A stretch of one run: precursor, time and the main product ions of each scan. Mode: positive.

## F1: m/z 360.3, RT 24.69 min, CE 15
59.9 5
89.4 3
91.1 19
105.6 3
124.1 3
126.1 2
144.1 2
183.0 8
225.0 3
228.0 2
245.0 3
247.0 3
251.0 2
268.3 38
269.3 5
277.0 2
279.1 3
286.2 2
346.2 4
360.1 3
360.3 3
360.3 100

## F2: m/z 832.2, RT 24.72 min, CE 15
147.1 11
207.0 18
221.1 18
222.1 14
223.1 9
267.0 19
281.0 58
283.0 14
326.9 8
341.0 20
342.0 9
343.0 8
355.1 100
356.1 36
357.0 7
357.1 7
401.0 10
429.1 8
483.3 7
603.1 10
611.6 8
832.2 39

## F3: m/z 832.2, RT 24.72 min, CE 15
73.0 16
147.1 21
207.0 35
221.1 43
267.0 53
269.0 15
281.0 100
282.0 35
283.0 24
327.0 18
341.0 43
342.0 15
355.1 85
355.1 86
356.1 96
357.1 19
401.0 31
402.0 14
415.0 16
650.6 15
832.2 25
832.2 24

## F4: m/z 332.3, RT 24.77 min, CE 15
58.1 6
70.4 3
70.8 3
91.1 18
91.7 3
102.8 3
134.6 3
138.9 4
139.0 3
141.0 3
163.0 3
165.0 5
167.4 3
178.3 3
183.2 3
191.7 4
219.0 3
240.3 54
241.3 8
261.1 4
326.6 3
332.3 100

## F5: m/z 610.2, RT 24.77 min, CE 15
73.0 10
147.1 26
149.0 8
221.1 30
222.1 8
251.0 8
267.0 74
268.0 15
281.0 40
281.0 17
282.0 16
327.0 7
355.1 100
356.1 58
357.1 12
357.1 8
367.2 11
401.0 32
402.0 7
403.0 7
415.0 7
610.2 19

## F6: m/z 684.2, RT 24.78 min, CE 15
73.0 8
147.1 25
207.0 27
221.1 27
222.1 7
267.0 12
267.0 10
268.0 6
281.0 23
281.0 5
282.0 8
283.0 7
341.0 100
342.0 36
343.0 6
343.0 8
355.1 29
356.1 10
429.1 39
430.1 20
431.1 12
684.2 24

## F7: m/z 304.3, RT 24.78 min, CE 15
91.1 41
140.9 19
157.0 6
194.7 4
207.2 5
212.2 16
212.2 35
212.7 9
261.9 7
267.0 4
269.0 12
294.4 4
304.3 100

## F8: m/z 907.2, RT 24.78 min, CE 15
73.0 27
147.1 48
207.0 53
221.1 33
221.1 51
222.1 23
223.1 28
249.5 24
267.0 28
281.0 81
282.0 24
341.0 100
342.0 25
343.0 26
355.1 99
356.1 49
357.1 37
429.1 94
430.1 20
431.1 22
431.1 42
907.2 22

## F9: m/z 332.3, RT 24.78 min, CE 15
91.1 24
92.1 3
119.1 2
123.0 5
138.9 7
139.0 3
157.0 3
157.0 3
157.2 2
164.0 2
165.9 2
179.0 2
201.0 3
219.0 8
234.7 4
240.3 63
241.3 23
261.1 6
272.7 2
278.5 2
332.1 2
332.3 100

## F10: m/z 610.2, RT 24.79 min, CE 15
73.0 6
147.1 13
149.0 4
221.1 33
222.1 10
267.0 57
268.0 8
269.0 9
281.0 39
282.0 7
282.0 9
327.0 7
355.1 100
356.1 34
357.1 13
384.9 4
401.0 25
402.0 6
415.0 6
416.0 4
610.2 10
610.2 5

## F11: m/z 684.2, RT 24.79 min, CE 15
73.0 12
147.1 24
207.0 35
221.1 23
221.1 17
267.0 27
268.0 10
281.0 32
325.0 12
326.0 9
341.0 100
342.0 26
343.0 28
355.1 47
356.1 9
401.0 9
402.0 8
429.1 55
430.1 27
431.1 18
684.2 31
684.2 12

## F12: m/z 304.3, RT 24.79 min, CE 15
91.1 26
113.1 5
138.7 17
139.0 11
142.1 6
165.0 5
212.2 22
213.2 12
213.2 20
231.2 11
246.2 13
304.3 100

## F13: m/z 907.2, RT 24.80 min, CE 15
147.1 19
207.0 29
221.1 74
222.1 16
235.1 13
267.0 35
281.0 62
282.0 34
327.0 16
341.0 71
342.0 21
343.0 25
344.0 13
355.1 86
356.1 53
357.1 53
429.1 100
430.1 48
431.1 19
782.0 17
907.2 16
907.2 37

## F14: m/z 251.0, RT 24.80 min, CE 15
50.2 74
52.0 69
68.0 53
70.3 59
70.4 60
87.1 57
125.1 61
141.7 67
149.3 87
149.4 64
151.3 57
158.3 59
159.8 64
161.5 71
163.1 100
169.3 64
181.4 69
222.2 60
234.2 59
241.0 59
246.2 71
248.2 65

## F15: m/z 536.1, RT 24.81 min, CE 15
97.4 7
147.1 22
148.1 6
148.1 5
164.6 8
221.1 8
265.0 7
267.0 5
281.0 100
282.0 17
282.0 23
283.0 21
284.7 5
326.0 6
327.0 26
341.0 15
386.2 7
402.0 5
415.0 9
416.0 9
503.1 9
530.8 6

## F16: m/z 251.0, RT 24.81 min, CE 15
91.2 36
129.1 45
134.9 68
135.0 100
136.8 32
150.7 60
195.0 23
209.1 82
212.1 75
240.3 25

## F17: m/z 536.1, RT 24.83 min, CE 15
73.0 6
112.9 10
147.1 19
147.1 16
149.0 16
207.0 6
249.0 7
267.0 9
281.0 100
281.7 6
282.0 16
283.0 7
283.0 9
283.5 8
326.9 8
329.0 10
348.0 6
387.8 6
415.0 5
455.2 6
489.0 6
503.1 7

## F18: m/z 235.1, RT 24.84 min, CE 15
51.9 51
52.8 66
64.3 71
84.0 55
87.5 53
112.1 50
113.9 81
114.4 96
123.0 50
126.7 51
143.2 61
156.3 59
162.6 100
166.5 50
171.3 67
182.5 50
190.5 81
195.6 53
202.5 64
203.4 52
225.9 57
230.1 78

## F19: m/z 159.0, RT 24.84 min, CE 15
59.1 42
66.1 72
92.5 44
113.8 100
115.0 100

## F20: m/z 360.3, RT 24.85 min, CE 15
79.0 3
91.1 20
92.1 3
107.0 3
140.1 3
177.9 4
208.5 3
219.7 6
221.0 4
221.1 4
228.0 3
228.7 6
266.3 3
267.7 3
268.3 15
268.3 21
269.3 6
302.1 6
312.1 4
341.5 2
358.5 3
360.3 100

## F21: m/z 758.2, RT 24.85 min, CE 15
73.0 14
147.1 17
207.0 12
221.1 24
265.0 6
281.0 100
282.0 26
327.0 33
341.0 39
342.0 11
343.0 6
355.1 16
401.0 5
415.0 17
416.0 5
429.1 9
430.1 7
503.1 9
504.1 5
505.1 5
758.2 8
758.2 30

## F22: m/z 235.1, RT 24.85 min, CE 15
119.1 30
139.0 33
143.3 63
152.1 100
177.1 33
202.8 46
217.0 83
222.0 48
229.1 33
235.0 41
235.1 72

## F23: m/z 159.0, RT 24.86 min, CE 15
63.0 29
71.2 29
90.0 44
132.1 73
133.2 33
141.0 100

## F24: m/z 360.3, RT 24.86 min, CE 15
91.1 8
91.2 4
91.3 3
92.1 6
92.5 2
113.1 3
126.1 3
183.2 5
268.3 7
268.3 36
268.8 3
269.2 2
269.3 21
270.3 2
277.0 2
341.2 2
342.5 2
354.5 2
360.2 3
360.2 3
360.3 100
360.7 3

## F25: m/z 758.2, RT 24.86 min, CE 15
147.1 12
207.0 14
221.1 22
222.1 5
267.0 8
281.0 100
282.0 14
283.0 18
325.0 7
327.0 9
341.0 30
342.0 14
343.0 9
355.1 11
356.1 7
415.0 10
416.0 12
429.1 6
430.1 6
431.1 6
503.1 11
758.2 20

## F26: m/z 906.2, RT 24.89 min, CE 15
73.0 25
120.8 17
207.0 23
221.1 62
267.0 52
281.0 73
341.0 34
341.0 80
342.0 28
355.1 100
355.1 21
356.1 18
357.1 30
429.1 75
430.1 19
430.1 19
431.1 25
484.0 17
770.3 20
840.2 16
890.5 16
906.2 19

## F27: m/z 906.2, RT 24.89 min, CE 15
147.1 15
207.0 28
208.0 12
221.1 100
222.1 21
281.0 59
341.0 70
342.0 29
342.0 11
343.0 17
355.1 51
356.1 17
357.1 16
415.0 15
429.1 84
430.1 27
431.1 31
432.1 13
466.4 11
536.0 11
833.2 15
906.2 42

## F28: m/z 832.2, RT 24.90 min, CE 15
53.2 11
147.1 18
207.0 14
221.1 40
238.9 8
267.0 33
269.0 9
281.0 50
282.0 33
283.0 18
307.4 9
327.0 8
341.0 22
341.0 8
343.0 14
355.1 100
356.1 27
401.0 11
416.0 9
536.2 8
778.0 8
832.2 38

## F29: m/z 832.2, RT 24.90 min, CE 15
73.0 15
147.1 10
207.0 13
221.1 16
221.1 42
222.1 9
267.0 28
268.0 11
281.0 69
282.0 11
283.0 12
283.0 9
327.0 20
341.0 20
355.1 100
356.1 30
357.1 15
415.0 14
614.6 9
623.0 11
832.2 17
832.2 14

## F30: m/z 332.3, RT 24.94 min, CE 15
57.9 3
58.1 5
68.9 3
89.9 3
91.1 32
106.0 3
133.4 3
142.6 3
150.3 4
163.0 4
166.2 6
173.8 3
175.9 3
177.0 4
218.3 3
219.0 7
240.3 68
241.3 8
261.1 4
313.4 3
318.7 3
332.3 100

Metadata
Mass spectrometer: Waters SYNAPT G2-S
